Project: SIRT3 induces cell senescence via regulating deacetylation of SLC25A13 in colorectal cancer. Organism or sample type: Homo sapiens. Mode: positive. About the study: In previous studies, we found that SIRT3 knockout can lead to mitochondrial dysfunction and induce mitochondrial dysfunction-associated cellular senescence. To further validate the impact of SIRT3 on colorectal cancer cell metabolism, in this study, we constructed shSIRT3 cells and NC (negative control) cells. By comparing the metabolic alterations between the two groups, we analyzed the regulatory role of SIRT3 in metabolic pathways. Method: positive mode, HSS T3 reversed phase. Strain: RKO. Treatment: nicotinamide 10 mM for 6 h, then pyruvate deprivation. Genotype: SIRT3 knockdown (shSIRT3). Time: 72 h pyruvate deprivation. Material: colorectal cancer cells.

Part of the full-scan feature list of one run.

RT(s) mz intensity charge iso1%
672 448.243 3.2e5 - -
673 181.014 1.8e6 - -
673 132.531 1.8e6 - -
673 284.220 7.8e5 - -
674 312.324 2.5e6 1 23
674 206.066 1.9e6 - -
674 111.519 8.0e5 - -
674 311.150 5.2e5 - -
675 490.290 6.2e5 - -
675 372.345 5.2e5 - -
675 546.340 4.0e5 - -
675 549.814 3.6e5 - -
676 288.639 4.4e6 2 31
676 289.639 1.6e6 2 35
676 400.340 1.3e6 - -
676 214.088 1.0e6 - -
676 96.841 9.5e5 - -
676 195.137 8.4e5 - -
676 279.230 3.4e5 - -
676 133.529 3.3e5 - -
677 550.312 8.4e5 2 42
677 290.637 5.5e5 - -
677 298.645 5.4e5 - -
677 354.334 5.0e5 - -
678 310.152 1.1e6 2 38
678 121.023 1.0e6 - -
678 1043.697 6.5e5 1 59
678 572.368 5.1e5 - -
678 789.543 4.8e5 - -
678 130.587 3.2e5 - -
679 184.985 1.9e6 - -
679 560.309 9.9e5 - -
679 549.313 7.1e5 - -
679 548.295 4.7e5 - -
679 529.309 4.0e5 - -
679 219.173 3.2e5 - -
679 125.096 2.9e5 - -
680 159.080 1.3e6 - -
680 196.016 8.8e5 - -
680 309.153 5.4e5 - -
680 363.181 5.0e5 - -
680 504.343 4.9e5 - -
680 478.290 3.6e5 - -
680 228.006 2.9e5 - -
681 131.533 3.8e6 - -
681 524.296 2.1e6 - -
681 426.355 1.3e6 - -
681 408.321 1.1e6 1 31
681 112.519 1.0e6 - -
681 209.012 7.7e5 - -
681 256.298 7.0e5 - -
681 284.330 5.9e5 - -
681 215.223 5.9e5 - -
681 510.389 5.9e5 - -
681 357.017 5.4e5 - -
681 429.439 3.4e5 - -
682 506.322 4.4e5 - -
682 431.204 2.7e6 1 25
682 652.220 5.7e5 - -
682 348.288 4.4e5 - -
682 270.314 4.4e5 - -
682 498.316 4.0e5 - -
682 603.290 3.1e5 - -
683 371.325 1.7e6 1 23
683 133.064 1.5e6 - -
683 453.186 1.5e6 - -
683 408.291 1.3e6 - -
683 274.182 1.0e6 - -
683 546.318 1.0e6 1 40
683 100.058 8.5e5 - -
683 105.070 5.3e5 - -
683 378.241 5.2e5 - -
683 277.178 5.1e5 - -
683 673.149 5.1e5 - -
683 289.251 4.6e5 - -
683 635.194 3.4e5 - -
683 221.153 3.0e5 - -
683 158.117 2.9e5 - -
683 113.060 2.9e5 - -
684 528.306 1.4e6 - -
684 657.175 1.3e6 1 28
684 448.230 8.7e5 - -
684 466.328 7.4e5 - -
684 226.011 6.1e5 - -
684 271.225 4.9e5 - -
684 453.315 3.2e5 - -
684 282.909 3.0e5 - -
685 281.246 3.0e5 - -
686 480.342 4.3e6 1 28
686 426.259 1.7e6 - -
686 415.209 1.5e6 - -
686 402.392 7.4e5 - -
686 183.009 7.3e5 - -
686 460.267 6.0e5 - -
686 265.267 5.5e5 - -
687 440.407 9.6e5 - -
687 128.089 8.9e5 - -
687 132.035 4.9e5 - -
687 399.762 4.7e5 - -
687 336.276 3.2e5 - -
